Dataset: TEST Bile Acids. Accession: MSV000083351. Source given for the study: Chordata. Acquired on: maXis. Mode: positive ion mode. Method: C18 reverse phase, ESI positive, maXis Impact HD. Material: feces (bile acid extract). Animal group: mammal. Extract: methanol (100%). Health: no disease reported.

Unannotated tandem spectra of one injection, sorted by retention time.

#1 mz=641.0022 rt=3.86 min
501.9372	9
518.0135	11
540.0097	13
582.0186	10
602.0305	100
603.0302	25
622.0347	15
638.3207	16
641.0059	21

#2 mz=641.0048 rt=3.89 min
147.1151	10
235.1549	11
328.9941	10
456.2332	10
460.1793	11
540.0122	17
552.2490	10
602.0227	100
603.0242	13
603.0499	16
641.0106	42

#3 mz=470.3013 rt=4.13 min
115.9615	6
145.0699	6
147.0941	7
153.1563	9
175.1436	6
193.1138	7
199.0884	6
225.0261	7
331.2110	6
335.2360	6
341.2361	5
353.2441	7
416.2716	11
452.2857	6
453.2864	8
470.3018	100

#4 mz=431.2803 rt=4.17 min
107.0856	5
123.0817	5
138.0870	5
145.1035	14
157.0994	5
158.0801	9
158.1071	6
171.1218	7
175.1469	5
185.1305	16
186.1033	5
187.1477	6
199.1494	9
201.1649	6
209.1415	5
210.1358	8
211.1437	9
213.1245	6
222.9917	5
223.1530	5
225.1664	6
227.1413	11
227.1831	5
231.1723	6
237.2084	5
241.0208	5
251.1884	6
263.1851	5
293.1027	5
295.2456	6
319.2393	7
337.2598	8
355.2617	7
412.2859	12
429.3118	6
431.2764	100

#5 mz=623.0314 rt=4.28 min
125.9913	4
287.9459	4
289.9427	7
290.9278	4
291.9400	4
311.9461	4
329.9590	4
331.9536	12
333.9482	4
351.9597	8
353.9551	5
373.9626	5
391.9734	4
393.9707	22
395.9661	4
413.9776	13
415.9721	14
455.9871	19
457.9839	7
475.9937	22
477.9896	40
478.9895	4
540.0062	100
541.0073	11
558.0170	34
623.0320	98

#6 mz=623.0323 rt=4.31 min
269.9357	4
289.9431	7
290.9285	4
329.9568	4
331.9540	11
333.9495	4
351.9610	8
353.9565	4
393.9702	20
413.9759	14
415.9730	14
455.9863	19
457.9816	7
475.9930	21
477.9887	39
478.9892	4
540.0056	100
541.0091	12
558.0164	31
559.0199	4
623.0316	95

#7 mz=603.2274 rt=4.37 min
105.0747	4
244.1653	4
246.1575	8
385.1696	4
390.1982	4
400.2595	5
421.2043	7
422.2241	5
437.2115	5
439.2338	8
451.2251	9
467.2470	11
468.2359	8
469.2400	100
470.2395	26
471.2479	5
485.2495	5
486.2453	6
487.2477	41
488.2425	13
489.2560	6
505.2646	14
506.2632	6
519.0370	5
519.1845	4
549.2004	13
550.2050	6
566.2031	5
567.2102	12
568.2111	9
585.2206	30
586.2206	13
587.2449	4
600.5035	5
601.2366	6
603.2314	47

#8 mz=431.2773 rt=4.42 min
113.9660	5
144.0959	4
177.9751	5
199.1349	4
199.1607	3
200.1577	4
205.1213	3
209.0226	3
217.0119	4
221.0067	3
270.0063	4
271.2408	4
319.2358	4
320.2179	3
341.2377	4
351.1510	4
353.1668	3
355.2624	8
431.2780	100

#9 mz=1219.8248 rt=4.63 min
271.1689	3
335.2376	10
353.2478	66
354.2513	17
371.2588	35
372.2624	9
389.2691	100
390.2727	28
391.2767	4
407.2805	6
795.5419	6
796.5432	4
813.5516	33
814.5557	19
815.5608	5

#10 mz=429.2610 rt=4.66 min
107.9922	4
109.0322	4
157.1035	4
158.1050	8
172.9662	4
200.1353	4
210.1567	5
227.1817	4
233.1939	6
245.9260	4
248.1758	4
254.1991	4
268.9527	4
297.1840	7
353.2537	6
354.2434	7
372.2557	4
427.2350	8
429.2608	100

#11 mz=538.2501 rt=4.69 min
147.9986	2
227.1392	2
255.0974	2
341.2213	2
365.3190	2
409.1855	3
413.2489	2
445.2039	3
477.0203	2
480.4726	2
518.1965	2
520.2371	4
521.2467	2
536.2165	4
536.3505	3
538.2509	100

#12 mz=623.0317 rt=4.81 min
269.9362	4
287.9480	5
289.9434	7
291.9382	4
329.9566	4
331.9547	12
333.9502	4
351.9604	8
352.9472	4
353.9566	4
373.9634	5
393.9716	24
395.9676	4
411.9807	4
413.9769	14
415.9721	15
455.9867	21
457.9839	7
475.9944	22
477.9886	38
478.9886	4
540.0064	100
541.0092	12
558.0171	34
559.0179	5
623.0316	95

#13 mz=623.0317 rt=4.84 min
269.9362	4
287.9467	5
289.9427	7
291.9399	4
331.9532	11
333.9494	5
351.9599	9
352.9462	4
353.9538	4
373.9638	5
393.9701	21
395.9658	4
413.9762	14
415.9728	14
455.9874	21
457.9817	5
475.9944	24
477.9887	39
478.9890	5
540.0061	100
541.0085	11
558.0155	34
623.0319	97

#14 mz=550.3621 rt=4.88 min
115.9588	7
117.9617	4
133.9724	7
151.9767	4
250.9185	4
272.9727	4
286.1311	4
331.2319	4
355.2628	5
358.9678	4
418.2620	4
441.8260	4
539.1238	4
550.3632	100

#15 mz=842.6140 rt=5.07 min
304.1849	5
308.1179	4
339.0739	4
339.2638	7
414.3000	100
415.3025	36
432.3105	15
433.3156	8
450.3183	4
451.3204	8
552.9528	4
560.9694	4
589.2261	4
602.0203	6
695.9595	5

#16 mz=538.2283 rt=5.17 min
135.1162	5
138.0301	5
235.1646	5
322.2882	6
359.0926	5
486.1722	6
501.2194	5
502.1644	9
503.2044	5
504.1860	53
505.1814	9
506.1739	8
516.2084	5
518.2050	27
519.1996	15
520.2142	100
521.2234	52
522.1882	6
522.2287	6
522.2589	11
529.2079	6
538.2294	54

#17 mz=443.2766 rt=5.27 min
121.0999	2
133.1053	3
145.1019	6
149.1309	4
229.1946	2
241.1973	3
250.9438	3
269.2018	3
302.8822	2
315.1945	2
338.2996	2
351.1841	2
367.0437	2
367.1243	2
377.1046	3
427.3181	4
441.3004	3
441.3345	6
443.2786	100

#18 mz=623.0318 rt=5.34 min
287.9469	4
289.9438	5
291.9399	4
331.9530	11
351.9589	9
353.9576	5
373.9638	4
393.9696	21
413.9759	15
415.9715	13
455.9876	20
457.9847	6
475.9943	25
477.9892	43
478.9895	4
540.0058	96
541.0082	11
558.0159	34
559.0183	4
623.0328	100

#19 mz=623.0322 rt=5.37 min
269.9374	4
287.9474	4
289.9422	6
290.9281	4
291.9395	3
329.9591	4
331.9539	12
351.9594	8
353.9555	5
393.9706	22
395.9671	5
413.9767	13
415.9710	12
455.9880	18
457.9824	7
475.9931	22
477.9891	37
478.9858	4
540.0064	100
541.0097	11
558.0172	30
623.0325	99

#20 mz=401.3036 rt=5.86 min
113.9616	11
115.9607	38
131.9774	23
132.9795	9
133.9702	100
149.9875	7
151.9817	43
157.1009	8
175.9793	10
228.9673	7
243.9398	8
245.9385	8
247.9312	23
248.9767	9
249.8962	7
251.9819	8
266.9236	7
269.9374	10
271.9259	7
287.9526	11
288.9337	10
289.9395	8
296.2924	20
297.3008	23
311.9455	10
313.9397	9
328.9830	7
331.9501	16
333.9491	11
353.9557	8
371.9727	7
373.9611	22
383.2906	7
393.9722	14
395.9706	9
397.9461	7

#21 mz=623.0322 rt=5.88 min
269.9373	4
287.9470	4
289.9437	7
290.9281	5
291.9411	4
329.9586	4
331.9530	12
351.9608	8
353.9567	3
373.9654	4
391.9739	4
393.9714	22
395.9680	4
413.9792	13
415.9733	12
455.9895	21
457.9826	6
475.9940	22
477.9896	39
478.9836	4
540.0061	100
541.0093	12
558.0167	32
559.0201	4
623.0320	98

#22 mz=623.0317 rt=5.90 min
269.9392	4
287.9479	4
289.9434	6
290.9277	4
291.9408	3
329.9612	4
331.9543	11
333.9483	4
351.9602	8
353.9565	4
393.9709	18
395.9672	5
413.9759	14
415.9728	13
455.9867	19
457.9832	7
475.9942	23
477.9894	38
478.9880	4
540.0065	100
541.0084	12
558.0168	31
559.0203	4
623.0322	96

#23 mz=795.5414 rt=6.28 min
245.1513	5
271.1731	7
317.2224	4
325.2509	5
335.2344	38
336.2410	7
353.2462	100
354.2509	25
371.2590	71
372.2598	18
389.2681	17
390.2724	3
540.0068	5
602.0315	4
709.9276	4
711.9250	8
713.9256	3
723.4934	4
729.9339	12
731.9262	5
741.5153	6
742.5167	3
759.5137	7
760.5114	4

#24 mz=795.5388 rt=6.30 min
245.1545	4
259.1709	3
271.1693	10
317.2271	8
335.2361	36
336.2408	12
337.2463	3
353.2480	100
354.2505	26
355.2592	3
371.2570	48
372.2613	15
389.2674	11
540.0081	6
709.9307	3
711.9256	6
713.9254	3
723.5012	3
729.9317	12
730.9380	4
731.9305	5
741.5164	3
742.5140	3
747.9426	4
759.5236	7
760.5125	3

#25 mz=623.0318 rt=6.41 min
125.9926	4
269.9355	4
287.9494	4
289.9424	7
290.9268	4
291.9389	3
311.9456	4
329.9596	4
331.9531	11
351.9615	9
353.9554	5
373.9648	4
393.9700	23
395.9666	4
413.9766	14
415.9720	14
455.9874	19
457.9840	7
475.9932	25
477.9894	40
478.9866	5
540.0062	100
541.0103	11
558.0181	32
623.0321	90

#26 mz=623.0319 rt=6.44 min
269.9364	6
287.9485	4
289.9435	7
329.9575	4
331.9532	12
333.9501	4
349.9647	4
351.9592	8
353.9549	5
373.9630	4
393.9706	21
395.9665	4
413.9771	15
415.9729	14
455.9871	20
457.9811	7
475.9928	23
477.9895	36
478.9871	5
540.0063	100
541.0070	13
558.0156	32
559.0178	4
623.0317	93

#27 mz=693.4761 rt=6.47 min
121.1028	2
184.0703	2
246.0051	1
249.1285	2
365.0561	1
388.8613	2
477.9833	2
532.6180	1
540.0062	3
541.0090	2
582.0103	2
602.0223	4
603.0204	2
622.0349	1
651.9794	2
668.0023	2
675.9476	1
693.4785	100

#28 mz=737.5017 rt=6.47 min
104.1075	4
207.9948	3
261.0532	3
517.3479	3
552.6633	3
616.3040	3
711.9833	3
737.5035	100

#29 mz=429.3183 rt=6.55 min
100.1141	1
134.9312	1
173.1328	1
193.1924	1
215.0229	1
245.8931	1
261.1327	1
262.1360	1
285.8635	1
292.1883	1
311.2947	11
312.2980	2
324.3260	2
325.3270	1
429.3179	100

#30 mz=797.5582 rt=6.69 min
155.1065	3
163.1489	3
167.1077	3
245.1536	9
247.1711	3
335.2388	3
337.2510	13
353.2480	7
354.2455	3
355.2639	100
356.2680	18
357.2717	4
371.2582	6
372.2510	3
389.2682	6
390.2708	3
451.2622	3
602.0293	10
603.0222	4
622.0349	3
709.9824	3
711.9175	8
729.9390	8
731.9316	5
732.9341	6
748.9326	4
761.5294	4
795.5531	4

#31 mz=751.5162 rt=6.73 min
131.0703	2
134.9735	2
135.9773	2
177.1136	2
184.0709	6
467.1505	2
499.9970	2
500.0560	2
540.0035	4
602.0244	2
709.9396	3
711.9213	5
713.9199	2
729.9399	3
747.9553	3
751.5204	100

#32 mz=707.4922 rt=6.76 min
115.0758	1
133.0895	1
184.0726	14
185.0769	2
186.0781	1
223.0714	1
362.9852	1
413.1863	1
423.0037	1
586.1847	1
644.0273	1
707.4911	100

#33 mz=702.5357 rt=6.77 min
133.0860	27
177.1122	9
184.0731	100
279.2313	5
283.1747	4
459.2815	3
503.3024	7
504.3020	3
644.0099	11

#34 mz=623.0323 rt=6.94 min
248.9795	4
269.9385	4
289.9423	6
290.9272	4
291.9395	4
329.9551	4
331.9542	11
333.9498	4
351.9614	9
353.9557	4
393.9696	21
395.9640	4
413.9754	12
415.9729	13
455.9864	20
457.9812	6
475.9938	26
477.9897	40
478.9841	5
540.0055	100
541.0074	11
558.0172	33
623.0322	100

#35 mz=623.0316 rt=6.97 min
269.9366	5
287.9473	4
289.9431	7
291.9382	4
331.9547	12
333.9519	4
351.9598	9
353.9561	5
373.9632	4
391.9744	3
393.9708	22
395.9672	4
413.9776	15
415.9718	11
455.9862	21
457.9839	6
475.9924	22
477.9883	36
478.9873	5
540.0056	100
541.0094	9
558.0163	32
559.0192	4
623.0315	86

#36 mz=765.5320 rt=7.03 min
107.0472	4
184.0779	5
330.9784	4
677.9704	4
685.2889	4
739.9714	4
765.5344	100

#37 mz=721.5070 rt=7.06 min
156.9838	3
184.0716	36
185.0778	3
197.1369	2
218.0584	2
239.1445	2
355.2682	3
387.2706	3
568.9941	3
622.0246	2
709.9573	2
721.5048	100

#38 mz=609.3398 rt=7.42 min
175.0265	3
347.1954	3
607.3631	2
607.4195	2
609.3400	100

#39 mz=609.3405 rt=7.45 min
224.1143	1
257.1573	1
327.1659	4
328.1677	2
329.1752	5
342.9115	1
347.1866	12
348.1862	2
349.1816	2
365.1972	7
366.2000	1
489.6709	1
607.3169	2
609.3378	100

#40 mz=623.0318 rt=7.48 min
269.9384	4
287.9466	4
289.9422	7
329.9568	5
331.9525	9
351.9590	8
353.9534	4
393.9710	19
413.9758	13
415.9719	11
455.9861	18
457.9816	7
475.9934	17
477.9896	36
540.0057	89
541.0085	11
558.0179	30
623.0319	100
